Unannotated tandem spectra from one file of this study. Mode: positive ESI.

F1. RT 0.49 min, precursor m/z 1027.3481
415.2555	76,
441.2694	100,
459.2841	32,
485.2966	42,
502.3232	29,
503.3097	31,
529.3242	35,
590.3773	38,
634.3983	34,
678.4261	26,
766.4838	41,
767.4805	30,
784.5012	26,
787.5031	28,
810.5038	30,
811.4973	28,
838.5240	29,
855.5311	69,
942.5844	35,
960.5990	27,
987.5975	35,
1005.6200	28

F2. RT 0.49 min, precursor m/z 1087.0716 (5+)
397.2430	54,
423.7856	55,
429.0970	56,
1274.2529	91,
1395.0377	72,
1942.9801	87,
2145.2327	78,
3188.8899	100,
3554.8235	93

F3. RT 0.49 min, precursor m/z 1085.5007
415.2576	29,
441.2708	100,
459.2816	31,
485.2965	38,
502.3212	37,
573.3481	28,
590.3786	35,
617.3754	37,
679.4177	27,
723.4514	31,
767.4644	33,
854.5377	40,
916.5619	30,
943.5883	66,
960.5907	29,
986.6070	35,
987.6074	42,
1004.6261	40,
1030.6394	74,
1031.6416	36,
1074.6556	34,
1075.6564	32

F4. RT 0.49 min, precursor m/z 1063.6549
414.2715	29,
415.2588	36,
441.2705	100,
485.2963	85,
529.3218	69,
590.3770	28,
591.3740	26,
661.4020	25,
678.4323	41,
679.4198	34,
705.4409	29,
722.4470	32,
767.4777	40,
898.5616	35,
899.5555	28,
916.5790	25,
942.5900	42,
943.5776	32,
987.6058	39,
1030.6407	69,
1031.6296	43,
1048.6539	35

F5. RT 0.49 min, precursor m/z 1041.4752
414.2685	33,
441.2712	90,
458.3003	40,
485.2994	100,
529.3265	37,
573.3544	32,
590.3712	33,
591.3663	34,
634.4015	34,
740.4670	44,
749.4507	30,
767.4796	39,
854.5386	32,
885.5479	34,
899.5596	31,
960.5984	34,
986.6065	42,
987.6050	36,
1004.6348	30,
1030.6312	33,
1031.6307	82

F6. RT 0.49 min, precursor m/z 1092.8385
414.2713	86,
441.2704	73,
485.2948	77,
502.3205	77,
546.3503	88,
547.3417	72,
573.3480	88,
678.4283	71,
722.4530	77,
766.4890	71,
784.4939	79,
810.5069	73,
854.5308	81,
855.5369	76,
898.5548	90,
899.5616	81,
942.5894	85,
943.5815	80,
960.5905	72,
1004.6362	100,
1030.6342	84,
1031.6377	69

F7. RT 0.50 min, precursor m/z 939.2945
414.2707	33,
415.2540	80,
441.2699	100,
458.2973	30,
485.2990	36,
503.3121	66,
529.3260	36,
547.3398	29,
591.3612	29,
634.4079	36,
635.3952	36,
650.3997	24,
679.4154	33,
722.4582	24,
723.4525	29,
810.5108	28,
826.5068	33,
855.5341	62,
872.5410	38,
898.5715	37,
916.5689	36

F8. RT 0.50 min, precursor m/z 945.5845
414.2706	36,
415.2562	100,
441.2729	94,
458.2960	41,
459.2817	87,
485.2969	42,
503.3079	33,
529.3190	43,
547.3375	36,
591.3617	37,
634.4046	33,
722.4550	36,
723.4486	75,
767.4653	42,
811.5022	33,
854.5342	41,
855.5206	42,
898.5618	69,
899.5617	71,
916.5818	62,
942.5862	37,
943.5783	36

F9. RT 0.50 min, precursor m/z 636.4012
415.2553	100,
441.2704	43,
459.2812	97,
460.2900	15,
476.3068	16,
485.2992	20,
502.3232	14,
503.3090	71,
520.3329	16,
546.3497	44,
547.3361	64,
562.3502	15,
564.3611	15,
590.3811	19,
591.3645	69,
634.3975	14

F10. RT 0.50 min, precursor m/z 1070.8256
414.2730	57,
415.2566	88,
441.2729	80,
485.2968	83,
502.3242	67,
503.3132	74,
573.3542	81,
591.3660	69,
634.4007	57,
766.4854	89,
855.5409	67,
872.5405	57,
898.5663	71,
899.5594	85,
916.5646	76,
942.5825	62,
986.6151	67,
987.6017	63,
1004.6309	63,
1030.6488	100,
1031.6420	60,
1048.6461	98

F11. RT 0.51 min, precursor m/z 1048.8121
414.2719	43,
415.2561	42,
441.2713	100,
458.3016	38,
476.3080	35,
483.2842	29,
485.2990	95,
503.3100	40,
529.3217	37,
547.3306	38,
573.3518	50,
590.3749	42,
591.3613	34,
696.4397	41,
766.4783	28,
810.5106	39,
872.1195	29,
916.5536	49,
942.5692	29,
943.5915	39,
986.6055	53,
1004.6237	53

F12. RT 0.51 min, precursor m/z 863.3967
413.5080	68,
415.2539	84,
441.2697	89,
459.2807	85,
547.3381	70,
591.3646	61,
661.4043	62,
774.1885	63,
833.2630	66,
854.5189	82,
855.5328	100

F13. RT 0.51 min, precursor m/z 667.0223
415.2542	100,
459.2814	45,
503.3102	39,
547.3366	38,
635.3911	28,
644.0381	26

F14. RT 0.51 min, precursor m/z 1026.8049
414.2714	44,
415.2592	44,
441.2725	39,
459.2827	35,
485.2950	55,
502.3249	34,
503.3036	41,
529.3238	100,
546.3546	46,
564.3570	34,
613.2747	24,
679.4152	32,
837.5001	32,
854.5342	36,
855.5222	37,
898.5615	36,
899.5610	43

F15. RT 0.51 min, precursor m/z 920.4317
415.2554	55,
427.7684	21,
441.2712	100,
459.2786	32,
483.8479	23,
485.3004	53,
486.2956	24,
502.3231	24,
503.3085	29,
590.3735	28,
591.3621	40,
635.3854	32,
678.4246	28,
723.4499	41,
811.4962	48,
828.5227	34,
855.5148	45,
916.5609	38

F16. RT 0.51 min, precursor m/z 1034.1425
441.2697	100,
459.2807	40,
485.2965	26,
502.3254	31,
573.3491	41,
590.3752	30,
591.3644	25,
634.4037	26,
663.4208	26,
740.4620	30,
766.4770	30,
767.4678	25,
828.5236	29,
854.5323	26,
872.5526	69,
898.5543	45,
942.5875	37,
944.5734	41,
960.5951	27,
961.5977	28,
1030.6598	32,
1031.6346	34

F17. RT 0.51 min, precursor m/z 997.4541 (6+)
414.2713	75,
415.2516	66,
441.2720	100,
485.2967	64,
529.3226	60,
547.3314	61,
635.3953	75,
698.6373	55,
828.5237	70,
872.5433	80,
898.5603	63,
1075.6652	81,
1268.7925	72,
1313.8510	66,
1356.8252	78,
1400.8665	71,
1532.9930	64,
1570.8596	59,
3134.1157	75,
4002.8677	90,
4951.0396	85,
5411.5171	82

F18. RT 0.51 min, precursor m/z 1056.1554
414.2693	44,
415.2578	33,
441.2713	100,
451.7275	27,
458.2952	32,
459.2787	46,
485.2983	50,
529.3215	62,
573.3506	39,
590.3753	39,
591.3661	44,
635.3862	38,
705.4343	37,
723.4417	33,
766.4763	38,
767.4770	43,
942.5801	44,
943.5886	39,
986.6201	35,
1004.6224	33,
1030.6353	65,
1048.6567	45

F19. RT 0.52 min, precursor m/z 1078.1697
415.2570	50,
441.2702	100,
446.4760	28,
459.2844	33,
485.2963	38,
502.3274	36,
503.3056	25,
591.3644	29,
617.3757	37,
635.3836	37,
678.4240	29,
696.4409	46,
740.4609	31,
767.4722	30,
768.4786	29,
784.4912	36,
855.5358	50,
898.5439	32,
917.5831	32,
942.5818	37,
943.5817	45,
1030.6454	45

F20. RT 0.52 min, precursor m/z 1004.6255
415.2598	58,
441.2690	100,
458.2971	57,
459.2821	62,
503.3170	54,
546.3482	68,
549.3734	59,
588.6744	59

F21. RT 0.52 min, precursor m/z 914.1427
415.2550	75,
458.2982	76,
459.2833	83,
481.9712	66,
503.3100	100,
573.3496	78,
609.2958	70,
611.0591	68,
810.4882	73,
828.5280	83,
872.5403	97,
898.5401	76

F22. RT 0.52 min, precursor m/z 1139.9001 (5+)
397.2450	93,
450.9176	67,
489.3337	70,
543.4736	62,
921.6108	67,
1202.5706	85,
1625.0179	100,
2305.6418	91,
4770.5381	88,
4791.8701	83,
4830.5156	92,
5539.4556	98

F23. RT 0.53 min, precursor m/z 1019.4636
441.2669	100,
458.2959	47,
485.2994	54,
503.3171	44,
546.3497	50,
564.3558	52,
591.3608	72,
635.3981	50,
663.0344	45,
670.0715	50,
766.4788	60,
815.1011	48,
943.5969	65,
973.5923	56

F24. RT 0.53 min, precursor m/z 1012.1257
415.2590	59,
459.2863	81,
529.3224	64,
740.4726	68,
764.4595	67,
767.4743	100,
810.5143	78,
872.5502	65

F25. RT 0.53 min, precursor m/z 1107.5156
424.5225	66,
441.2740	87,
679.4236	90,
741.8924	77,
784.0258	74,
811.5023	80,
848.7762	75,
899.0723	100,
987.6041	86

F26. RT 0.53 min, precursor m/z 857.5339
429.7105	25,
441.2703	37,
455.0755	24,
459.2842	100,
547.3315	26,
591.3568	38

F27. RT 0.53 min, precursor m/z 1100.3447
441.2670	93,
458.2994	84,
483.1141	71,
722.4534	100

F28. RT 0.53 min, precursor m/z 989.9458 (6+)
415.2570	60,
422.3294	57,
441.2693	96,
459.2854	80,
473.0968	55,
485.3003	75,
503.3098	61,
547.3386	90,
548.3835	64,
561.3305	56,
590.3766	62,
678.4391	65,
766.4941	70,
810.5115	100,
943.5880	73,
1206.7311	78,
1222.7349	92,
1444.8895	87,
1681.5089	93,
2000.4731	81,
2126.6211	93,
3890.1758	97

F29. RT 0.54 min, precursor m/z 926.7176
585.0507	80,
710.8810	100

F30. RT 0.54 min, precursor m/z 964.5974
439.9347	67,
452.1560	74,
543.6636	92,
553.9871	83,
798.1471	87,
850.2102	83,
884.0370	100

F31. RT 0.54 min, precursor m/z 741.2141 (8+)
513.3271	57,
534.8465	61,
594.9974	57,
951.6555	77,
1169.3973	81,
2761.1565	80,
5342.5513	100

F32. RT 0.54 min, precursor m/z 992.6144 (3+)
221.1394	100,
262.3633	46,
515.6290	58,
690.6314	65,
1433.6155	85,
1453.4185	81,
1613.5430	76

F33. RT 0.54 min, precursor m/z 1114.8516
425.9510	71,
436.0105	87,
522.7583	88,
573.9622	80,
1051.6833	100

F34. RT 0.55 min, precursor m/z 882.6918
441.2659	100

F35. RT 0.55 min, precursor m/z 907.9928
486.0851	27,
503.3072	29,
534.4373	29,
589.3544	29,
688.9968	31,
809.9611	100

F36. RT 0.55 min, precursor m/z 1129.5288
421.0435	78,
612.2854	81,
758.6216	90,
936.9440	82,
958.5799	100

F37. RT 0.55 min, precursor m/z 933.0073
478.5190	100,
661.5955	85,
676.0489	88,
874.2857	91

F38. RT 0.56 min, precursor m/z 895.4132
567.9745	100,
699.9210	84,
824.4340	82

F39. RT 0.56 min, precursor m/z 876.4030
453.0981	90,
643.1580	90,
661.9044	100,
823.2038	99

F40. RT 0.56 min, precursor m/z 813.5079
442.5874	89,
569.5430	87,
599.3993	81,
614.6486	88,
670.8448	100,
692.8101	92

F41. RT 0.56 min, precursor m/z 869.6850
453.2796	85,
456.3300	100

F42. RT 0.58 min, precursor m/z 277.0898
52.0672	1,
57.9464	1,
59.0006	1,
70.9362	1,
80.9478	1,
82.9449	1,
194.8756	1,
277.0894	100

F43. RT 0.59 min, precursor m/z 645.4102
464.0077	100

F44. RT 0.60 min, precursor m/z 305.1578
72.9843	1,
94.1170	1,
134.0190	1,
169.9860	21,
177.0244	5,
177.0694	1,
186.9124	3,
237.9738	1,
244.8711	4,
246.0183	1,
246.0721	1,
246.8675	5,
264.0816	10,
305.1573	100

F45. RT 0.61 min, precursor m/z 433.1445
90.9769	23,
104.1071	21,
158.9644	36,
160.0352	6,
160.9695	7,
169.9862	5,
176.0417	4,
198.9734	5,
214.0089	4,
221.0187	25,
226.9524	30,
228.0381	5,
228.9560	38,
229.0402	4,
229.9803	14,
257.1615	4,
260.8446	5,
280.0918	100,
374.0382	37,
375.0394	69,
405.7328	4,
433.1477	5

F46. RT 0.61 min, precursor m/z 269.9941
134.0189	100,
135.0029	1,
202.0067	1

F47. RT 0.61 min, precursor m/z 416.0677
82.9914	3,
96.9218	3,
104.1072	19,
117.0800	3,
147.1153	3,
221.0192	23,
232.8962	3,
244.8709	4,
280.0563	21,
280.0921	100,
319.6698	3

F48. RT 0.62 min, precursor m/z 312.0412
86.0965	2,
134.0187	2,
164.9302	10,
168.9637	11,
176.0086	11,
176.0290	15,
176.0410	17,
176.0659	100,
184.9378	52,
185.9603	2,
186.9115	3,
206.9196	2,
214.0066	2,
228.0373	16,
244.0112	66,
244.8705	7,
252.9256	3

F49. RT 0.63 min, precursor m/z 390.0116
99.0474	2,
104.1071	10,
105.1105	4,
145.8311	2,
154.8492	2,
155.0003	2,
185.1798	2,
185.9597	7,
206.0555	20,
207.0597	10,
253.9457	2,
254.8999	19,
264.0814	9,
274.7033	2,
304.8338	2,
322.0403	3,
390.0107	100

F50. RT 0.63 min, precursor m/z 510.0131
112.8952	2,
169.9859	2,
194.1186	1,
260.8441	2,
374.0371	100,
381.0559	2,
390.0088	6,
396.0214	15

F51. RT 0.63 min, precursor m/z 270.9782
134.0190	1,
135.0029	100,
186.9120	8,
202.8859	77,
220.8962	22

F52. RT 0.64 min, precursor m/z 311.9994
86.0966	4,
164.9302	7,
168.9639	15,
172.9372	1,
176.0090	5,
176.0289	3,
176.0433	6,
176.0659	29,
184.9379	82,
206.9209	3,
228.0374	28,
244.0113	100,
252.9259	3,
311.9988	4

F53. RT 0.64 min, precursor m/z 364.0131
86.0966	5,
104.1071	6,
168.9638	27,
180.9041	7,
184.9382	2,
221.0184	4,
228.0373	100,
236.9515	20,
236.9929	2,
244.0119	5,
280.0602	1,
280.0927	6,
286.8855	5,
296.0253	70,
296.0649	11,
304.8954	1

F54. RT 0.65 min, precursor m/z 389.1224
86.0964	5,
104.1071	48,
146.9821	9,
206.0555	100,
228.0377	1,
389.1229	7

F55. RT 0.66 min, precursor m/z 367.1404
104.1071	55,
184.0735	100,
198.0891	2,
367.1396	8

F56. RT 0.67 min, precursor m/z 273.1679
273.1672	100

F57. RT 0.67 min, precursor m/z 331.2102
98.9848	1,
168.9638	1,
202.0331	1,
219.0812	1,
228.0385	1,
262.8407	2,
310.0987	1,
331.2092	100

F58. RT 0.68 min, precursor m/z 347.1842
86.0424	5,
164.9298	11,
166.0057	5,
168.9630	7,
228.0375	30,
280.0932	13,
347.1822	100

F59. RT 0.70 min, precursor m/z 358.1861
175.1191	7,
184.0735	100,
358.1852	2

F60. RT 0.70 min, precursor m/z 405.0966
86.0963	1,
104.1071	45,
162.9558	10,
222.0293	100,
405.0927	2

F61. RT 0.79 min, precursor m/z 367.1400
86.0965	2,
104.1071	54,
184.0735	100,
198.0892	2,
367.1386	10

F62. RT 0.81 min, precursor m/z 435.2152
58.0886	5,
87.9075	5,
395.8884	6,
435.2151	100

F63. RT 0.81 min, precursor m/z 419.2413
66.0078	1,
86.0078	1,
184.1716	1,
276.2208	1,
419.2405	100

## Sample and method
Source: Homo sapiens
Acquired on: Thermo Q Exactive Orbitrap
Preparation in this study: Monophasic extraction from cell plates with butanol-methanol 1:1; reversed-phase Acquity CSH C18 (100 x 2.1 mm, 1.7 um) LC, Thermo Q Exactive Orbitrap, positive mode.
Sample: strain: 22Rv1; material: prostate cancer cells; extract: butanol-methanol 1:1; genotype: THEM6 knockout 1 (CRISPR); chromatography: Reversed phase; Acquity CSH C18 (100 x 2.1mm, 1.7um)
Dataset: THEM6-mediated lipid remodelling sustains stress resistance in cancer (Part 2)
